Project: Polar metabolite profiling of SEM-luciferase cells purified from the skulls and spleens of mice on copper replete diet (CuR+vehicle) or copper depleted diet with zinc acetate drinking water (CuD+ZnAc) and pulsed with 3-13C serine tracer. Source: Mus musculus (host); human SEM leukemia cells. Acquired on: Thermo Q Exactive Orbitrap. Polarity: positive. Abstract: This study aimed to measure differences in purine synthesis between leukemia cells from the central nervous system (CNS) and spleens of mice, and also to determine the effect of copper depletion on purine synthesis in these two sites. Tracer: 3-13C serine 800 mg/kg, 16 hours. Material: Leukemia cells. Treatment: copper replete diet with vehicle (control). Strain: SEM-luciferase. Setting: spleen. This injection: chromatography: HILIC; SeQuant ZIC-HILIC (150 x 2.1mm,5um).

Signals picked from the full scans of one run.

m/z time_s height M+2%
829.438 6 1.1e5 -
179.034 7 1.3e5 -
252.153 10 9.4e4 -
163.111 10 8.2e4 -
522.218 13 1.2e5 -
290.231 13 1.1e5 -
196.132 13 9.8e4 -
71.938 14 1.2e6 -
344.300 14 1.1e5 -
168.065 14 9.6e4 -
129.138 14 9.6e4 -
302.185 14 9.1e4 -
213.158 15 1.1e5 -
287.242 15 1.0e5 -
70.065 15 9.3e4 -
198.112 16 1.0e5 -
73.076 18 8.8e5 -
137.082 18 3.6e5 -
154.097 18 3.1e5 -
117.065 18 2.1e5 -
127.086 18 1.6e5 -
156.076 18 1.5e5 -
133.079 18 1.4e5 -
143.081 18 1.3e5 -
126.066 18 1.3e5 -
129.065 18 1.1e5 -
439.357 18 8.6e4 -
326.994 20 1.2e5 -
142.086 20 1.1e5 -
473.314 20 1.1e5 -
285.280 21 2.9e5 -
312.264 21 1.0e5 -
140.106 21 9.6e4 -
360.294 21 9.2e4 -
136.075 21 8.8e4 -
95.060 22 1.0e5 -
354.971 22 9.8e4 -
243.201 26 1.1e5 -
472.334 26 9.5e4 -
124.039 26 8.7e4 -
74.098 27 1.9e5 -
647.352 27 8.5e4 -
311.257 28 9.8e4 -
228.155 28 9.7e4 -
359.188 28 8.9e4 -
272.214 28 8.3e4 -
71.939 29 1.2e6 -
536.131 29 9.0e4 -
386.307 30 1.2e5 -
236.160 30 9.8e4 -
316.271 30 9.1e4 -
132.101 30 8.8e4 -
154.122 31 9.8e4 -
102.091 31 9.6e4 -
443.395 31 9.3e4 -
121.101 31 9.2e4 -
685.403 33 1.7e5 -
275.223 33 1.1e5 -
198.000 33 1.1e5 -
128.106 33 9.4e4 -
170.153 33 8.4e4 -
71.938 34 1.2e6 -
98.071 34 1.1e6 -
313.273 34 1.4e5 -
439.356 34 1.2e5 -
99.091 34 1.2e5 -
647.497 34 8.6e4 -
258.162 35 1.1e5 -
340.866 35 1.1e5 -
360.294 35 8.7e4 -
388.249 36 1.1e5 -
240.176 36 1.0e5 -
301.077 37 1.1e5 -
274.157 37 9.0e4 -
278.238 38 3.1e5 -
675.643 38 1.1e5 -
328.282 38 1.1e5 -
473.314 38 1.0e5 -
309.215 40 9.1e4 -
368.148 40 9.1e4 -
98.071 42 1.2e6 -
393.271 42 9.9e4 -
302.185 42 9.5e4 -
522.218 43 1.2e5 -
360.221 43 1.0e5 -
95.060 44 1.5e5 -
179.092 44 1.3e5 -
86.060 44 9.7e4 -
448.265 44 8.5e4 -
210.195 44 8.3e4 -
71.939 47 1.2e6 -
139.086 47 1.2e5 -
183.137 47 1.1e5 -
746.572 47 9.9e4 -
210.110 47 9.3e4 -
284.197 47 8.4e4 -
411.355 48 1.5e5 -
168.065 48 1.2e5 -
234.181 48 1.0e5 -
144.157 48 9.8e4 -
